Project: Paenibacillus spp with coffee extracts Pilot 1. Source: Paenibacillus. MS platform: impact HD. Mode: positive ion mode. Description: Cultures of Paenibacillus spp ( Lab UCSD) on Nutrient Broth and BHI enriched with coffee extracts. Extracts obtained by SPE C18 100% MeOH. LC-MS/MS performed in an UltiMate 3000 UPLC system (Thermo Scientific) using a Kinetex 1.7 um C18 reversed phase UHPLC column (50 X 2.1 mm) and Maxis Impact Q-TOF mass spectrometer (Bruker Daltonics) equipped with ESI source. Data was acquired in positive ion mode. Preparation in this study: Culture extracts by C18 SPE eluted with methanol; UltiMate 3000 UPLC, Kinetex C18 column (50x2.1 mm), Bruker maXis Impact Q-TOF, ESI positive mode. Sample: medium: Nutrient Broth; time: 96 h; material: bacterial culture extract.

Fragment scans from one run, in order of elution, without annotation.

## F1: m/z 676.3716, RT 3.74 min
# Intermediate [10-50%]
448.217, 176.081, 120.048, 70.022, 155.053, 129.071, 449.219, 302.139, 136.044, 230.136, 274.146, 676.374, 245.108, 130.034, 420.226, 183.128, 86.056, 376.217, 674.338
# Dominant [above 50% of base peak]
229.134, 273.143, 301.141

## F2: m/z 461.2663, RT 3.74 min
# Minor [below 10%]
110.036, 70.022, 129.070, 120.046, 186.064, 391.251, 86.057, 84.040, 136.044, 263.123, 183.124
# Intermediate [10-50%]
390.244
# Dominant [above 50% of base peak]
389.242, 461.267

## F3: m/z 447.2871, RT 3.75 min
# Minor [below 10%]
186.067, 445.236, 120.046, 130.033, 86.057, 158.068, 289.175, 129.069, 190.098, 110.036, 218.133, 144.050, 70.022, 84.040, 195.065, 132.050, 142.093, 156.050, 177.084, 379.108
# Intermediate [10-50%]
176.080
# Dominant [above 50% of base peak]
447.287

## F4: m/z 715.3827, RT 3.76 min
# Minor [below 10%]
183.088, 86.056, 70.022, 712.428, 376.215, 155.053, 530.301
# Intermediate [10-50%]
215.097, 120.047, 487.228, 715.381, 211.087, 358.166, 312.155, 144.051, 340.154, 586.316, 130.034, 187.070, 230.137
# Dominant [above 50% of base peak]
229.134, 186.066

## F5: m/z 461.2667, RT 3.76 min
# Minor [below 10%]
129.072, 110.036, 186.069, 195.064, 120.047, 130.033, 391.249, 84.040, 183.123, 86.058, 232.150, 263.124, 136.046, 271.155, 197.100, 211.122, 143.051, 146.030
# Intermediate [10-50%]
390.244
# Dominant [above 50% of base peak]
389.242, 461.266

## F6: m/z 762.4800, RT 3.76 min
# Minor [below 10%]
324.178, 86.056, 506.330, 534.329, 70.022, 393.239, 440.289, 184.129, 129.069, 507.337, 263.124, 535.330, 308.182, 244.109, 120.047
# Intermediate [10-50%]
421.236, 439.284, 211.122, 422.242, 230.136
# Dominant [above 50% of base peak]
229.134, 183.125

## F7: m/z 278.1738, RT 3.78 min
# Minor [below 10%]
219.091, 234.115, 141.039, 118.039
# Intermediate [10-50%]
205.078, 91.015, 105.033, 155.057, 278.173, 192.067, 204.069, 179.059, 178.052, 203.063, 129.037, 193.077, 115.020, 217.079
# Dominant [above 50% of base peak]
191.061, 233.112, 218.087, 117.036

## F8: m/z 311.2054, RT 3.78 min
# Minor [below 10%]
110.036, 195.030, 84.040, 98.938, 168.037, 116.953, 311.203, 70.022, 120.047, 140.019, 155.055, 266.113, 91.015, 214.046, 130.030, 309.156, 248.102, 136.043
# Intermediate [10-50%]
167.033, 213.043, 186.049
# Dominant [above 50% of base peak]
185.046

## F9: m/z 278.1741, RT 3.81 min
# Minor [below 10%]
141.039, 234.115, 190.053
# Intermediate [10-50%]
91.016, 155.057, 203.062, 179.059, 204.070, 178.052, 192.067, 129.037, 278.174, 193.076, 115.020, 217.079, 219.091
# Dominant [above 50% of base peak]
191.061, 117.036, 218.087, 233.112, 105.034, 205.078

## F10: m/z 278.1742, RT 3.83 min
# Minor [below 10%]
234.116, 206.082
# Intermediate [10-50%]
203.063, 179.060, 155.057, 204.070, 178.052, 192.067, 278.174, 129.037, 193.076, 115.020, 217.079, 219.090, 141.040
# Dominant [above 50% of base peak]
191.061, 218.087, 117.036, 233.112, 205.078, 105.034, 91.016

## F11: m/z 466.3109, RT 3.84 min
# Intermediate [10-50%]
319.227, 227.123, 413.278, 158.053, 209.110, 338.242, 213.142, 130.033, 199.125, 227.159, 186.066, 211.125, 159.090, 110.037, 225.143, 320.233, 120.047, 295.227, 195.064, 157.075
# Dominant [above 50% of base peak]
412.277, 337.239

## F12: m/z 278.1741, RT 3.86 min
# Minor [below 10%]
234.115, 206.081
# Intermediate [10-50%]
91.016, 155.057, 179.060, 203.063, 204.069, 178.052, 192.066, 129.037, 278.174, 193.076, 217.080, 115.020, 219.091, 141.039
# Dominant [above 50% of base peak]
191.061, 218.087, 117.036, 105.034, 233.112, 205.078

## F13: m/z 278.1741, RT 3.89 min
# Minor [below 10%]
141.039, 234.117, 219.091, 206.081
# Intermediate [10-50%]
205.078, 91.016, 179.059, 203.063, 204.070, 155.057, 192.067, 178.052, 278.173, 129.038, 115.020, 193.076, 217.080
# Dominant [above 50% of base peak]
191.061, 218.087, 117.036, 233.112, 105.034

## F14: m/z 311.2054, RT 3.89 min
# Minor [below 10%]
116.951, 111.038, 112.052, 250.059, 155.051, 109.030, 136.045, 275.174, 251.059, 293.113, 212.086, 177.098
# Intermediate [10-50%]
311.204, 291.149, 98.938, 110.037, 120.047, 84.042, 130.031, 293.179, 129.069
# Dominant [above 50% of base peak]
309.189

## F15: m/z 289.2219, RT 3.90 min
# Intermediate [10-50%]
105.034, 175.122, 121.068, 107.050, 135.085, 119.052, 79.013, 161.105, 217.174, 91.016, 83.046, 97.064, 111.046, 149.103, 215.158, 123.083
# Dominant [above 50% of base peak]
95.048, 133.069, 81.029, 147.087, 93.032, 109.066

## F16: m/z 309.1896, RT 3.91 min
# Minor [below 10%]
86.058, 70.023, 105.032, 103.018, 79.013, 176.095, 147.079, 136.047, 249.094, 291.142, 123.047, 231.102, 93.031, 221.093, 159.064, 136.084, 221.046
# Intermediate [10-50%]
110.037, 307.145, 98.938, 84.041
# Dominant [above 50% of base peak]
309.189

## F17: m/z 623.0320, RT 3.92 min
# Minor [below 10%]
351.950, 289.927, 457.978, 329.946, 290.913, 287.933, 373.952, 353.946, 269.920, 291.923, 333.939
# Intermediate [10-50%]
477.984, 558.013, 475.989, 393.961, 455.981, 413.969, 415.965, 331.941, 541.006
# Dominant [above 50% of base peak]
540.003, 623.031

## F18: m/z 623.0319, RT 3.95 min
# Minor [below 10%]
351.948, 289.929, 457.978, 269.919, 353.944, 291.923, 329.945, 373.956, 478.984, 333.938, 395.956
# Intermediate [10-50%]
477.984, 558.014, 475.989, 393.961, 455.981, 413.968, 415.964, 331.941, 541.004
# Dominant [above 50% of base peak]
540.003, 623.031

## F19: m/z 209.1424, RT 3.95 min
# Minor [below 10%]
126.077, 149.078, 83.019, 191.130, 81.004
# Intermediate [10-50%]
209.142, 82.012, 167.090
# Dominant [above 50% of base peak]
125.074

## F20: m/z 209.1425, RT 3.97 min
# Minor [below 10%]
126.078, 149.078, 70.022, 69.002, 154.045, 98.023, 179.091
# Intermediate [10-50%]
82.012, 209.142, 167.091
# Dominant [above 50% of base peak]
125.075

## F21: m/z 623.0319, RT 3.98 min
# Minor [below 10%]
541.008, 351.949, 289.928, 457.978, 343.168, 373.955, 353.945, 329.946, 290.913, 269.922, 325.157, 291.923
# Intermediate [10-50%]
477.984, 558.014, 393.963, 475.990, 455.982, 413.968, 331.941, 415.964
# Dominant [above 50% of base peak]
540.003, 623.031

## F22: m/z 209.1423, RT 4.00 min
# Minor [below 10%]
126.077, 138.097, 154.045, 98.023, 149.078, 70.022, 109.040, 114.058, 191.129, 124.030, 179.093, 83.019, 81.004
# Intermediate [10-50%]
209.141, 82.012, 167.091
# Dominant [above 50% of base peak]
125.075

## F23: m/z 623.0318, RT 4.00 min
# Minor [below 10%]
541.005, 351.949, 289.928, 457.977, 353.945, 290.912, 373.954, 341.152, 291.925, 395.958, 329.946, 333.938
# Intermediate [10-50%]
477.984, 558.016, 475.988, 393.962, 455.983, 415.966, 413.969, 331.941
# Dominant [above 50% of base peak]
540.003, 623.032

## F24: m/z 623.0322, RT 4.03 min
# Minor [below 10%]
541.006, 351.949, 289.928, 323.139, 457.977, 287.932, 290.912, 329.946, 353.947, 395.957
# Intermediate [10-50%]
477.984, 558.015, 393.962, 475.989, 455.982, 413.970, 415.965, 331.942, 325.222, 341.152
# Dominant [above 50% of base peak]
540.003, 623.031

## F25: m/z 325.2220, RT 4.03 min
# Minor [below 10%]
186.049, 323.138, 110.036, 325.223, 140.018, 168.037, 280.130, 214.048, 104.957
# Intermediate [10-50%]
167.033, 213.043, 195.031
# Dominant [above 50% of base peak]
185.046

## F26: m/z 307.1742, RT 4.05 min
# Minor [below 10%]
116.952, 129.070, 93.031, 155.052, 120.047, 84.042, 112.050, 287.141, 137.031, 133.069, 159.062, 156.050, 175.092, 226.992, 134.962
# Intermediate [10-50%]
110.035, 98.938
# Dominant [above 50% of base peak]
307.173

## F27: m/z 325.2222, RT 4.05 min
# Minor [below 10%]
195.032, 110.037, 140.019, 130.034, 323.137, 129.070, 98.939, 280.129, 287.138, 323.207, 214.045, 168.037, 194.045, 305.127, 84.040, 120.047
# Intermediate [10-50%]
167.034, 213.043, 186.050
# Dominant [above 50% of base peak]
185.046

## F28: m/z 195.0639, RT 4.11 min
# Minor [below 10%]
83.020, 109.004, 139.038, 69.000
# Intermediate [10-50%]
195.064, 110.036, 123.010
# Dominant [above 50% of base peak]
138.035

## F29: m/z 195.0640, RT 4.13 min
# Minor [below 10%]
83.021, 109.004, 139.038, 154.044, 69.001, 98.023
# Intermediate [10-50%]
195.064, 110.036, 123.010
# Dominant [above 50% of base peak]
138.035

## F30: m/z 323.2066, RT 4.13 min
# Minor [below 10%]
194.058, 231.107, 98.939, 120.047, 321.160, 305.166, 130.032, 109.064, 301.157, 83.021, 155.052, 133.070, 195.085, 185.048, 309.167, 129.069, 292.972
# Intermediate [10-50%]
110.035
# Dominant [above 50% of base peak]
323.206

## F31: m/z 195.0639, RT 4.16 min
# Minor [below 10%]
83.020, 139.039, 109.004, 154.045, 98.023
# Intermediate [10-50%]
110.036, 195.064, 123.009
# Dominant [above 50% of base peak]
138.035

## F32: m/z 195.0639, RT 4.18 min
# Minor [below 10%]
83.020, 109.005, 139.038, 98.022, 154.044, 69.002, 70.022
# Intermediate [10-50%]
110.036, 195.063, 123.010
# Dominant [above 50% of base peak]
138.035

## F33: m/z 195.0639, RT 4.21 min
# Minor [below 10%]
83.020, 109.005, 139.037, 154.045, 69.001
# Intermediate [10-50%]
195.063, 110.036, 123.009
# Dominant [above 50% of base peak]
138.035

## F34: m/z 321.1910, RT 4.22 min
# Minor [below 10%]
129.071, 231.103, 120.048, 70.021, 156.047, 116.039, 104.955
# Intermediate [10-50%]
110.037
# Dominant [above 50% of base peak]
321.190

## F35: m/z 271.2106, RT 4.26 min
# Intermediate [10-50%]
195.063, 95.047, 211.124, 129.071, 247.052, 116.953, 106.050, 138.036
# Dominant [above 50% of base peak]
256.247, 88.037, 104.957, 98.938, 110.037

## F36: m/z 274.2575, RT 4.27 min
# Minor [below 10%]
84.041, 102.052, 230.226, 129.067, 218.087, 257.248, 233.112, 178.051, 116.954, 203.062, 138.035, 91.017, 70.022, 155.055
# Intermediate [10-50%]
256.247, 191.062, 98.939, 106.051, 88.036, 110.037, 105.034
# Dominant [above 50% of base peak]
274.257

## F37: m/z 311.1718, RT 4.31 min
# Minor [below 10%]
210.103, 98.939, 248.098, 145.072, 181.097, 110.037, 155.053, 134.967, 195.029, 163.014, 267.113, 108.992, 116.956
# Intermediate [10-50%]
153.026, 167.034, 266.110, 111.008, 237.092, 191.083, 213.044
# Dominant [above 50% of base peak]
209.094, 185.046

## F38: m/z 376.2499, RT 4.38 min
# Minor [below 10%]
303.175, 208.122, 125.038, 219.092, 210.108, 294.175, 358.238, 126.023, 276.162, 274.177, 191.093, 304.178, 343.215, 359.240
# Intermediate [10-50%]
302.172, 292.187, 209.106, 293.172, 275.159, 218.107
# Dominant [above 50% of base peak]
376.250

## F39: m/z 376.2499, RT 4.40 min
# Minor [below 10%]
303.175, 208.123, 125.038, 294.175, 210.109, 126.022, 276.163, 219.092, 358.238, 274.175, 191.094, 343.214, 304.180, 359.240, 220.098
# Intermediate [10-50%]
292.187, 302.172, 209.106, 293.173, 275.159, 218.107
# Dominant [above 50% of base peak]
376.250

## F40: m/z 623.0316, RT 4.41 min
# Minor [below 10%]
351.949, 541.007, 457.978, 289.929, 333.937, 353.944, 373.955, 269.920, 290.913, 291.924, 287.932
# Intermediate [10-50%]
477.985, 558.015, 393.963, 475.988, 455.981, 413.969, 331.943, 415.966
# Dominant [above 50% of base peak]
540.004, 621.418, 623.032

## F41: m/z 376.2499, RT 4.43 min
# Minor [below 10%]
208.122, 303.175, 210.109, 125.038, 294.174, 276.162, 358.238, 210.088, 219.111, 126.023, 274.176, 219.093, 110.035, 216.927, 304.176
# Intermediate [10-50%]
292.186, 302.172, 209.106, 293.174, 275.159, 218.108
# Dominant [above 50% of base peak]
376.249

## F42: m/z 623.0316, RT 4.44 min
# Minor [below 10%]
541.006, 351.949, 289.928, 457.977, 373.954, 353.945, 395.957, 269.920, 287.932, 291.922, 559.014
# Intermediate [10-50%]
477.984, 558.014, 393.962, 475.988, 455.981, 415.964, 413.969, 331.941
# Dominant [above 50% of base peak]
540.003, 623.032, 621.418

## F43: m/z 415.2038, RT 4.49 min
# Minor [below 10%]
107.049, 91.015, 133.032, 117.036
# Intermediate [10-50%]
120.056, 135.049
# Dominant [above 50% of base peak]
119.052

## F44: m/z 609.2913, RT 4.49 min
# Minor [below 10%]
120.055, 138.035, 107.049, 437.188, 129.022, 136.052, 415.203
# Intermediate [10-50%]
135.049, 196.067
# Dominant [above 50% of base peak]
195.064, 119.052

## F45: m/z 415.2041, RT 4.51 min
# Minor [below 10%]
91.016, 133.033, 117.036
# Intermediate [10-50%]
120.055, 135.049, 107.050
# Dominant [above 50% of base peak]
119.052

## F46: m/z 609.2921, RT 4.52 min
# Minor [below 10%]
120.055, 138.036, 437.186, 107.050, 136.053, 129.022, 133.033, 281.124, 351.172
# Intermediate [10-50%]
135.049, 196.067
# Dominant [above 50% of base peak]
195.064, 119.052

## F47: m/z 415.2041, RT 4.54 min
# Minor [below 10%]
155.052, 91.015, 297.158, 133.033, 315.170, 117.035
# Intermediate [10-50%]
120.055, 135.049, 107.050
# Dominant [above 50% of base peak]
119.052

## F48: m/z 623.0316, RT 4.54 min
# Minor [below 10%]
541.005, 289.928, 457.978, 269.920, 353.944, 329.947, 395.957, 290.913, 291.925, 559.016, 333.939
# Intermediate [10-50%]
477.985, 558.014, 393.961, 475.988, 455.982, 415.964, 413.969, 331.942, 351.950
# Dominant [above 50% of base peak]
540.003, 623.031

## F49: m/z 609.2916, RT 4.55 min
# Minor [below 10%]
196.067, 437.184, 120.056, 138.036, 107.050, 129.022, 369.186, 136.051, 438.191, 415.202, 147.035
# Intermediate [10-50%]
135.049
# Dominant [above 50% of base peak]
195.064, 119.052

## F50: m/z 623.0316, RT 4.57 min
# Minor [below 10%]
289.928, 457.978, 269.920, 353.943, 287.933, 125.959, 290.914, 291.923, 395.958, 373.955
# Intermediate [10-50%]
477.985, 558.014, 475.989, 393.962, 455.982, 413.969, 415.965, 331.941, 541.008, 351.949
# Dominant [above 50% of base peak]
540.004, 623.032

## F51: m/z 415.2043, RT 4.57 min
# Minor [below 10%]
135.051, 412.244, 182.927, 127.056, 413.255, 313.129, 195.065, 104.956, 298.164, 292.975, 317.174, 391.135
# Intermediate [10-50%]
333.183, 316.175, 279.145, 107.049, 120.049, 91.016
# Dominant [above 50% of base peak]
155.053, 315.170, 119.052, 297.160

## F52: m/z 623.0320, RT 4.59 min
# Minor [below 10%]
541.007, 289.927, 269.921, 457.978, 395.959, 290.913, 373.955, 353.944, 329.946, 125.959, 287.932
# Intermediate [10-50%]
477.984, 558.015, 393.962, 455.982, 475.988, 413.969, 331.942, 415.964, 351.948
# Dominant [above 50% of base peak]
540.004, 623.032

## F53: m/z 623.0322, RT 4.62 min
# Minor [below 10%]
289.928, 541.005, 351.949, 457.978, 353.945, 290.912, 287.933, 269.921, 333.937, 125.959, 311.934, 395.959
# Intermediate [10-50%]
477.984, 558.014, 393.961, 475.988, 455.982, 413.969, 415.964, 331.941
# Dominant [above 50% of base peak]
540.003, 623.031

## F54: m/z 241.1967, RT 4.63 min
# Minor [below 10%]
107.050, 121.067, 135.087, 149.103, 152.979, 69.029, 79.012, 81.031, 120.046, 97.063, 130.033, 176.982, 149.079, 158.970, 109.066
# Intermediate [10-50%]
116.952, 134.965, 93.032, 95.048, 97.027, 83.044
# Dominant [above 50% of base peak]
98.938

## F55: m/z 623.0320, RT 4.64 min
# Minor [below 10%]
541.006, 457.977, 289.929, 290.913, 353.945, 287.932, 373.954, 269.920, 329.946, 125.958, 391.967
# Intermediate [10-50%]
477.985, 558.015, 393.962, 475.988, 455.981, 413.969, 331.941, 415.965, 351.949
# Dominant [above 50% of base peak]
540.003, 623.031

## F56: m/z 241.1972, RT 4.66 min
# Minor [below 10%]
121.067, 81.028, 120.048, 109.067, 83.044, 79.014, 135.086, 97.025, 69.028, 149.099, 176.981, 152.977, 71.912
# Intermediate [10-50%]
116.952, 134.964, 107.049, 95.048
# Dominant [above 50% of base peak]
98.938

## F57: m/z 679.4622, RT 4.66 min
# Minor [below 10%]
676.357, 676.865, 315.174, 333.186, 195.061, 183.124, 313.151
# Intermediate [10-50%]
677.408
# Dominant [above 50% of base peak]
679.465

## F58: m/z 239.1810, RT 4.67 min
# Minor [below 10%]
152.979, 81.029, 109.066, 95.047, 107.050, 97.063, 105.034, 91.015, 123.084, 79.013, 176.981, 139.971, 139.083, 97.028, 133.071, 131.052, 119.053, 165.099
# Intermediate [10-50%]
116.951, 134.965, 93.031
# Dominant [above 50% of base peak]
98.938

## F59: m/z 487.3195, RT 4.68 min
# Minor [below 10%]
331.164, 313.154, 445.266, 279.175, 120.048, 446.270, 144.036, 110.035, 104.955, 86.060
# Intermediate [10-50%]
195.064
# Dominant [above 50% of base peak]
487.319

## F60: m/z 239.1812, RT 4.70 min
# Minor [below 10%]
95.048, 107.051, 105.034, 83.046, 194.997, 121.068, 133.070, 79.011, 93.033, 139.969, 137.027
# Intermediate [10-50%]
116.952, 134.965, 152.978
# Dominant [above 50% of base peak]
98.938

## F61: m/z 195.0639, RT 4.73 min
# Minor [below 10%]
83.020, 109.004, 139.038, 108.033, 69.002, 151.094, 111.020
# Intermediate [10-50%]
195.064, 110.036, 123.010
# Dominant [above 50% of base peak]
138.035

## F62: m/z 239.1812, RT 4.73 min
# Minor [below 10%]
95.046, 157.986, 81.030, 139.971, 107.053, 121.069, 123.085, 149.107, 105.033, 109.066
# Intermediate [10-50%]
116.952, 134.965, 93.031
# Dominant [above 50% of base peak]
98.938

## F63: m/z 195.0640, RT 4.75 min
# Minor [below 10%]
83.020, 109.004, 139.036, 151.093, 108.032, 154.044
# Intermediate [10-50%]
195.064, 110.036, 123.009
# Dominant [above 50% of base peak]
138.035
